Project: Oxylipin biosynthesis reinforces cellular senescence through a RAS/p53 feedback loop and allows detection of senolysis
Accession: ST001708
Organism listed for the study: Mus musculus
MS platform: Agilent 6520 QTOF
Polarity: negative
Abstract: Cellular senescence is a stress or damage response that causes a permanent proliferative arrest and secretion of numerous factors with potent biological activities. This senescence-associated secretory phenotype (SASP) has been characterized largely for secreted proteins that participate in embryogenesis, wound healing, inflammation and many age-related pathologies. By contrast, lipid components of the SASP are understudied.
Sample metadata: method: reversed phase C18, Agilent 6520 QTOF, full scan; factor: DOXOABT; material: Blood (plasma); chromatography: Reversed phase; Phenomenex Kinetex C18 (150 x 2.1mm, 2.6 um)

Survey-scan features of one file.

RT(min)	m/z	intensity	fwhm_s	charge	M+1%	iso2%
29.59	664.309	2.6e3	146	-	-	-
29.59	733.624	2.3e3	13	-	-	-
29.59	757.623	1.5e3	24	-	-	-
29.60	919.720	3.3e3	33	-	-	-
29.60	849.680	3.2e3	24	-	-	-
29.60	937.704	3.1e3	9	-	-	-
29.60	809.637	2.8e3	14	-	-	-
29.60	975.771	2.7e3	15	-	-	-
29.60	1019.804	2.5e3	19	-	-	-
29.60	1049.794	2.4e3	51	-	-	-
29.60	711.551	2.1e3	6	-	-	-
29.60	1025.760	2.1e3	27	-	-	-
29.60	1073.830	2.0e3	10	-	-	-
29.62	423.387	2.7e3	11	-	-	-
29.62	564.539	2.6e3	8	-	-	-
29.62	861.723	2.5e3	27	-	-	-
29.62	817.669	2.4e3	12	-	-	-
29.62	764.365	2.3e3	44	-	-	-
29.62	961.786	2.0e3	15	-	-	-
29.62	876.737	1.8e3	9	-	-	-
29.62	946.751	1.5e3	5	-	-	-
29.62	830.665	1.3e3	12	-	-	-
29.64	507.469	2.7e3	15	-	-	-
29.64	705.613	2.6e3	17	-	-	-
29.64	831.701	2.2e3	11	-	-	-
29.64	845.717	2.0e3	21	-	-	-
29.64	495.409	2.0e3	26	-	-	-
29.64	163.110	1.5e3	18	-	-	-
29.64	241.212	1.2e3	15	-	-	-
29.65	963.766	3.3e3	64	-	-	-
29.65	751.581	3.0e3	15	-	-	-
29.65	864.643	3.0e3	15	-	-	-
29.65	979.747	2.7e3	49	-	-	-
29.65	949.742	2.6e3	14	-	-	-
29.65	909.694	2.5e3	13	-	-	-
29.65	1023.772	2.5e3	6	-	-	-
29.65	831.649	2.3e3	12	-	-	-
29.65	965.744	2.2e3	51	-	-	-
29.65	922.719	2.0e3	9	-	-	-
29.65	959.770	2.0e3	9	-	-	-
29.65	904.713	1.9e3	26	-	-	-
29.65	1117.859	1.8e3	7	-	-	-
29.65	962.761	1.7e3	10	-	-	-
29.65	1093.828	1.7e3	10	-	-	-
29.65	1085.803	1.6e3	9	-	-	-
29.65	1059.831	1.5e3	17	-	-	-
29.67	762.675	2.2e3	24	-	-	-
29.67	787.669	1.9e3	17	-	-	-
29.67	227.197	1.9e3	9	-	-	-
29.67	1131.847	1.6e3	10	-	-	-
29.67	575.511	1.6e3	6	-	-	-
29.67	848.711	1.5e3	18	-	-	-
29.67	525.410	1.4e3	9	-	-	-
29.67	818.658	1.3e3	9	-	-	-
29.69	645.583	3.0e3	68	-	-	-
29.69	731.627	2.6e3	7	-	-	-
29.69	121.065	1.7e3	12	-	-	-
29.69	120.042	1.5e3	12	-	-	-
29.69	131.035	1.5e3	18	-	-	-
29.69	857.688	1.3e3	21	-	-	-
29.70	858.620	3.1e3	58	-	-	-
29.70	989.784	2.9e3	30	-	-	-
29.70	874.719	2.6e3	26	-	-	-
29.70	609.491	2.5e3	9	-	-	-
29.70	325.230	2.5e3	5	-	-	-
29.70	778.663	2.4e3	27	-	-	-
29.70	1091.837	2.1e3	20	-	-	-
29.70	995.737	2.1e3	10	-	-	-
29.70	911.672	1.9e3	18	-	-	-
29.70	1147.870	1.9e3	101	-	-	-
29.70	852.657	1.8e3	10	-	-	-
29.70	924.701	1.8e3	18	-	-	-
29.70	1067.788	1.7e3	8	-	-	-
29.70	910.704	1.7e3	9	1	89	-
29.70	1095.812	1.6e3	23	-	-	-
29.70	1065.805	1.6e3	7	-	-	-
29.72	763.664	3.1e3	53	-	-	-
29.72	607.518	1.9e3	11	-	-	-
29.72	904.748	1.5e3	19	-	-	-
29.72	720.373	1.4e3	14	-	-	-
29.74	229.168	2.7e3	6	-	-	-
29.74	425.349	2.1e3	10	-	-	-
29.74	859.718	2.0e3	15	-	-	-
29.74	706.619	1.8e3	7	-	-	-
29.74	687.597	1.7e3	10	-	-	-
29.74	945.766	1.6e3	10	-	-	-
29.74	282.251	1.6e3	22	-	-	-
29.74	820.685	1.3e3	18	-	-	-
29.75	961.768	3.0e3	54	-	-	-
29.75	893.730	3.0e3	27	-	-	-
29.75	759.615	2.9e3	33	-	-	-
29.75	767.562	2.8e3	21	-	-	-
29.75	809.641	2.7e3	6	-	-	-
29.75	1005.780	2.6e3	9	-	-	-
29.75	831.676	2.6e3	7	-	-	-
29.75	1077.825	2.3e3	47	-	-	-
29.75	666.583	2.1e3	11	-	-	-
29.75	1023.791	2.1e3	21	-	-	-
29.75	1053.771	1.9e3	19	-	-	-
29.75	1121.845	1.9e3	10	-	-	-
29.75	957.739	1.9e3	22	-	-	-
29.75	1011.750	1.8e3	21	-	-	-
29.75	1145.875	1.3e3	9	-	-	-
29.77	635.582	3.1e3	18	-	-	-
29.77	423.396	3.1e3	15	-	-	-
29.77	339.324	3.1e3	15	-	-	-
29.77	877.738	2.3e3	6	-	-	-
29.77	694.601	1.8e3	22	-	-	-
29.77	890.745	1.6e3	24	-	-	-
29.77	987.781	1.5e3	11	-	-	-
29.77	766.555	1.5e3	13	-	-	-
29.77	135.079	1.5e3	6	-	-	-
29.79	799.662	2.9e3	40	-	-	-
29.79	691.606	2.9e3	10	-	-	-
29.79	131.070	2.7e3	72	-	-	-
29.79	719.618	2.4e3	36	-	-	-
29.79	133.053	2.2e3	64	-	-	-
29.79	89.029	1.7e3	14	-	-	-
29.79	107.050	1.5e3	21	-	-	-
29.79	496.271	1.3e3	9	-	-	-
29.79	618.567	1.3e3	24	-	-	-
29.81	749.612	3.3e3	15	-	-	-
29.81	1007.778	2.8e3	12	-	-	-
29.81	903.724	2.8e3	13	-	-	-
29.81	639.484	2.5e3	9	-	-	-
29.81	1021.791	2.5e3	14	-	-	-
29.81	509.413	2.3e3	17	-	-	-
29.81	801.614	2.3e3	21	-	-	-
29.81	1039.762	1.8e3	6	-	-	-
29.81	941.699	1.7e3	15	-	-	-
29.81	1137.818	1.7e3	12	-	-	-
29.81	1015.782	1.5e3	8	-	-	-
29.82	804.622	2.7e3	8	-	-	-
29.82	619.550	2.6e3	14	-	-	-
29.82	833.690	2.4e3	70	-	-	-
29.82	837.669	1.8e3	7	-	-	-
29.82	651.553	1.5e3	12	-	-	-
29.82	965.749	1.4e3	6	-	-	-
29.84	157.050	2.7e3	27	-	-	-
29.84	547.499	2.2e3	15	-	-	-
29.84	989.800	1.8e3	12	-	-	-
29.84	466.454	1.7e3	7	-	-	-
29.84	1112.958	1.3e3	15	-	-	-
29.86	835.664	3.3e3	11	-	-	-
29.86	849.672	3.1e3	16	-	-	-
29.86	239.063	2.9e3	18	-	-	-
29.86	975.786	2.8e3	36	-	-	-
29.86	737.574	2.8e3	31	-	-	-
29.86	678.599	2.7e3	21	-	-	-
29.86	806.650	2.4e3	17	-	-	-
29.86	648.593	2.3e3	15	-	-	-
29.86	878.725	2.2e3	17	-	-	-
29.86	1001.791	2.2e3	32	-	-	-
29.86	1017.780	2.1e3	22	-	-	-
29.86	981.736	2.0e3	18	-	-	-
29.86	764.649	2.0e3	23	-	-	-
29.86	742.544	2.0e3	14	-	-	-
29.86	1036.790	1.9e3	20	-	-	-
29.86	1081.809	1.8e3	16	-	-	-
29.86	1101.840	1.6e3	27	-	-	-
29.87	789.669	3.0e3	51	-	-	-
29.87	521.476	2.7e3	25	-	-	-
29.87	977.777	2.1e3	15	-	-	-
29.87	714.607	2.0e3	76	-	-	-
29.87	835.680	2.0e3	12	-	-	-
29.87	578.525	1.7e3	7	-	-	-
29.87	631.558	1.7e3	8	-	-	-
29.87	1049.812	1.6e3	12	-	-	-
29.87	1017.803	1.6e3	15	-	-	-
29.89	195.129	2.7e3	12	-	-	-
29.89	861.730	2.5e3	24	-	-	-
29.89	564.533	2.4e3	38	-	-	-
29.89	991.803	1.9e3	9	-	-	-
29.89	1063.829	1.4e3	15	-	-	-
29.91	1035.790	3.1e3	20	-	-	-
29.91	947.754	3.0e3	66	-	-	-
29.91	993.780	3.0e3	37	-	-	-
29.91	722.361	2.9e3	45	-	-	-
29.91	949.735	2.8e3	15	-	-	-
29.91	923.707	2.7e3	11	-	-	-
29.91	951.733	2.7e3	23	-	-	-
29.91	625.468	2.6e3	12	-	-	-
29.91	141.049	2.5e3	15	-	-	-
29.91	874.710	2.4e3	13	-	-	-
29.91	1063.810	2.1e3	33	-	-	-
29.91	1031.796	2.0e3	26	-	-	-
29.91	595.491	2.0e3	10	-	-	-
29.91	820.668	2.0e3	24	-	-	-
29.91	609.502	1.9e3	10	-	-	-
29.91	971.709	1.9e3	14	-	-	-
29.91	920.731	1.8e3	5	-	-	-
29.91	780.639	1.8e3	12	-	-	-
29.91	1123.841	1.6e3	9	-	-	-
29.91	810.630	1.5e3	12	-	-	-
29.92	579.520	3.3e3	24	-	-	-
29.92	535.498	3.1e3	39	-	-	-
29.92	437.419	3.0e3	12	-	-	-
29.92	91.023	2.7e3	67	-	-	-
29.92	621.544	2.3e3	15	-	-	-
29.92	717.608	2.3e3	8	-	-	-
29.92	923.731	1.6e3	8	-	-	-
29.92	995.764	1.2e3	7	-	-	-
29.92	948.771	1.2e3	7	-	-	-
29.94	165.126	2.3e3	23	-	-	-
29.94	149.010	2.1e3	27	-	-	-
29.94	828.658	1.8e3	55	-	-	-
29.94	551.483	1.8e3	16	-	-	-
29.94	1105.865	1.6e3	15	-	-	-
29.94	943.757	1.4e3	10	-	-	-
29.94	985.760	1.4e3	15	-	-	-
29.94	1073.837	1.4e3	8	-	-	-
29.96	921.724	3.1e3	14	-	-	-
29.96	765.623	3.1e3	12	-	-	-
29.96	909.696	2.8e3	18	-	-	-
29.96	903.710	2.7e3	21	-	-	-
29.96	945.751	2.6e3	10	-	-	-
29.96	1001.779	2.3e3	32	-	-	-
29.96	750.395	2.2e3	42	-	-	-
29.96	411.328	2.1e3	10	-	-	-
29.96	1105.847	2.0e3	29	-	-	-
29.96	1073.822	1.9e3	36	-	-	-
29.96	750.591	1.9e3	4	-	-	-
29.96	1020.781	1.8e3	10	-	-	-
29.96	990.789	1.7e3	18	-	-	-
29.96	1004.782	1.7e3	12	-	-	-
29.96	955.715	1.7e3	12	-	-	-
29.97	749.626	2.4e3	22	-	-	-
29.97	221.150	2.2e3	9	-	-	-
29.97	987.795	1.8e3	17	-	-	-
29.97	525.408	1.6e3	8	-	-	-
29.99	507.479	2.7e3	9	-	-	-
29.99	167.103	2.6e3	18	-	-	-
29.99	185.080	2.4e3	64	-	-	-
29.99	887.724	2.1e3	16	-	-	-
29.99	800.664	2.1e3	21	-	-	-
29.99	790.670	1.8e3	19	-	-	-
29.99	185.112	1.7e3	12	-	-	-
29.99	511.408	1.4e3	9	-	-	-
29.99	939.727	1.4e3	17	-	-	-
29.99	1089.849	1.4e3	12	-	-	-
30.01	479.444	3.2e3	18	-	-	-
30.01	809.667	2.6e3	24	-	-	-
30.01	917.708	2.5e3	30	-	-	-
30.01	165.044	2.4e3	12	-	-	-
30.01	1089.833	2.1e3	26	-	-	-
30.01	1079.822	2.0e3	22	-	-	-
30.01	1119.858	2.0e3	41	-	-	-
30.01	1065.800	1.9e3	19	-	-	-
30.01	1103.855	1.8e3	27	-	-	-
30.01	985.726	1.8e3	12	-	-	-
30.01	1008.763	1.7e3	11	-	-	-
30.01	1087.830	1.6e3	10	-	-	-
30.02	705.613	2.6e3	10	-	-	-
30.02	921.743	2.4e3	36	1	91	-
30.02	772.648	1.8e3	12	-	-	-
30.02	765.632	1.8e3	18	-	-	-
30.02	1007.791	1.7e3	15	-	-	-
30.02	167.139	1.5e3	17	-	-	-
30.02	720.370	1.5e3	13	-	-	-
30.02	637.510	1.5e3	8	-	-	-
30.04	83.014	2.4e3	173	-	-	-
30.04	829.686	2.1e3	12	-	-	-
30.04	931.753	2.0e3	9	-	-	-
30.04	702.564	1.9e3	11	-	-	-
30.04	209.149	1.8e3	14	-	-	-
30.04	282.252	1.5e3	7	-	-	-
30.04	760.662	1.3e3	10	-	-	-
30.04	1029.805	1.2e3	6	-	-	-
30.06	889.716	3.1e3	67	-	-	-
30.06	825.624	2.9e3	8	-	-	-
30.06	721.595	2.8e3	7	-	-	-
30.06	961.781	2.6e3	31	-	-	-
30.06	806.458	2.5e3	24	-	-	-
30.06	797.583	2.2e3	9	-	-	-
30.06	808.665	2.2e3	10	-	-	-
30.06	1061.811	2.1e3	37	-	-	-
30.06	952.729	1.8e3	11	-	-	-
30.06	1022.784	1.7e3	23	-	-	-
30.06	1018.789	1.5e3	19	-	-	-
30.06	1123.859	1.5e3	9	-	-	-
30.07	903.740	2.8e3	18	-	-	-
30.07	793.669	2.8e3	33	-	-	-
30.07	529.454	2.1e3	12	-	-	-
30.07	607.525	2.0e3	18	-	-	-
30.07	1045.826	1.5e3	9	-	-	-
30.09	1047.828	1.9e3	12	-	-	-
30.09	466.463	1.7e3	12	-	-	-
30.09	802.644	1.4e3	23	-	-	-
30.11	933.745	3.1e3	36	-	-	-
30.11	949.746	3.0e3	26	-	-	-
30.11	919.728	3.0e3	9	-	-	-
30.11	751.591	2.8e3	21	-	-	-
30.11	739.575	2.5e3	13	-	-	-
30.11	1003.784	2.4e3	9	-	-	-
30.11	566.349	2.3e3	36	-	-	-
30.11	965.745	2.3e3	8	-	-	-
30.11	976.791	2.2e3	68	-	-	-
30.11	595.477	2.1e3	12	-	-	-
30.11	948.767	2.1e3	6	-	-	-
30.11	525.397	1.9e3	10	-	-	-
30.11	822.674	1.9e3	9	-	-	-
30.11	997.730	1.9e3	12	-	-	-
30.11	648.587	1.8e3	12	-	-	-
30.11	1020.805	1.7e3	15	-	-	-
30.11	1036.994	1.7e3	12	-	-	-
30.11	936.742	1.6e3	4	-	-	-
30.11	1106.861	1.5e3	6	-	-	-
30.11	243.141	1.4e3	8	-	-	-
30.13	131.070	2.7e3	64	-	-	-
30.13	689.599	2.3e3	8	-	-	-
30.13	919.744	2.2e3	10	1	64	-
30.13	650.598	2.1e3	84	-	-	-
30.13	550.521	2.1e3	15	-	-	-
30.13	184.176	2.1e3	18	-	-	-
30.13	660.618	1.9e3	6	-	-	-
30.13	609.510	1.7e3	6	-	-	-
30.13	1129.853	1.2e3	9	-	-	-
30.14	159.073	3.3e3	22	-	-	-
30.14	167.073	2.7e3	9	-	-	-
30.14	779.655	2.4e3	32	-	-	-
30.14	859.725	2.3e3	35	-	-	-
30.14	121.064	1.9e3	64	-	-	-
30.14	293.201	1.7e3	9	-	-	-
30.14	496.266	1.6e3	18	-	-	-
30.14	766.547	1.3e3	7	-	-	-
30.16	1005.778	3.2e3	38	-	-	-
30.16	921.714	3.0e3	22	-	-	-
30.16	579.505	3.0e3	12	-	-	-
30.16	907.729	2.9e3	12	-	-	-
30.16	879.714	2.8e3	31	-	-	-
30.16	753.572	2.4e3	11	-	-	-
30.16	806.662	2.3e3	14	-	-	-
30.16	878.734	2.2e3	19	-	-	-
30.16	739.560	2.2e3	9	-	-	-
30.16	659.579	2.1e3	9	-	-	-
30.16	1051.795	2.1e3	24	-	-	-
30.16	1093.827	1.9e3	13	-	-	-
30.16	862.706	1.8e3	21	-	-	-
30.16	895.716	1.7e3	24	-	-	-
30.18	664.615	3.2e3	80	-	-	-
30.18	804.600	3.1e3	11	-	-	-
30.18	423.392	3.0e3	15	-	-	-
30.18	707.605	2.5e3	30	-	-	-
30.18	809.654	2.1e3	9	-	-	-
30.18	575.517	2.1e3	15	-	-	-
30.18	989.794	2.0e3	14	-	-	-
30.18	1075.847	1.8e3	17	-	-	-
30.18	815.672	1.6e3	6	-	-	-
30.18	1061.837	1.5e3	12	-	-	-
30.18	603.527	1.5e3	8	-	-	-
30.18	1004.789	1.4e3	7	-	-	-
30.19	605.550	2.7e3	24	1	57	-
30.19	801.659	2.3e3	24	-	-	-
30.19	790.674	1.6e3	9	-	-	-
30.19	179.138	1.6e3	21	-	-	-
30.19	135.045	1.5e3	19	-	-	-
30.21	821.657	3.2e3	11	-	-	-
30.21	717.571	2.8e3	15	-	-	-
30.21	593.510	2.7e3	7	-	-	-
30.21	692.603	2.7e3	34	-	-	-
30.21	1091.846	2.3e3	24	-	-	-
30.21	817.643	2.3e3	12	-	-	-
30.21	878.721	2.3e3	8	-	-	-
30.21	595.500	2.2e3	10	-	-	-
30.21	820.679	2.1e3	21	-	-	-
30.21	1089.844	2.1e3	25	-	-	-
30.21	925.709	2.0e3	8	-	-	-
30.21	1075.832	2.0e3	26	-	-	-
30.21	934.749	1.9e3	33	-	-	-
30.21	1067.778	1.9e3	9	-	-	-
30.21	978.759	1.8e3	30	-	-	-
30.21	539.395	1.7e3	9	-	-	-
30.21	1133.830	1.6e3	6	-	-	-
30.21	890.733	1.6e3	14	-	-	-
30.21	1109.839	1.6e3	10	-	-	-
30.23	689.608	2.6e3	17	-	-	-
30.23	1005.805	2.1e3	17	-	-	-
30.23	831.695	2.1e3	31	-	-	-
30.23	892.750	1.9e3	12	-	-	-
30.23	937.741	1.7e3	12	-	-	-
30.23	529.447	1.6e3	9	-	-	-
30.23	432.339	1.6e3	23	-	-	-
30.24	241.142	2.1e3	6	-	-	-
30.24	787.665	1.9e3	19	-	-	-
30.24	776.683	1.9e3	6	-	-	-
30.24	327.228	1.7e3	10	-	-	-
30.24	800.652	1.6e3	15	-	-	-
30.24	1137.896	1.2e3	12	-	-	-
30.26	723.567	3.3e3	20	-	-	-
30.26	947.745	3.1e3	11	-	-	-
30.26	851.666	3.1e3	18	-	-	-
30.26	753.337	3.1e3	45	-	-	-
30.26	754.343	3.1e3	103	-	-	-
30.26	733.618	2.9e3	15	-	-	-
30.26	909.708	2.5e3	17	-	-	-
30.26	678.600	2.5e3	6	-	-	-
30.26	721.586	2.4e3	7	-	-	-
30.26	973.765	2.3e3	30	-	-	-
30.26	1017.807	2.3e3	10	-	-	-
30.26	1053.778	2.2e3	22	-	-	-
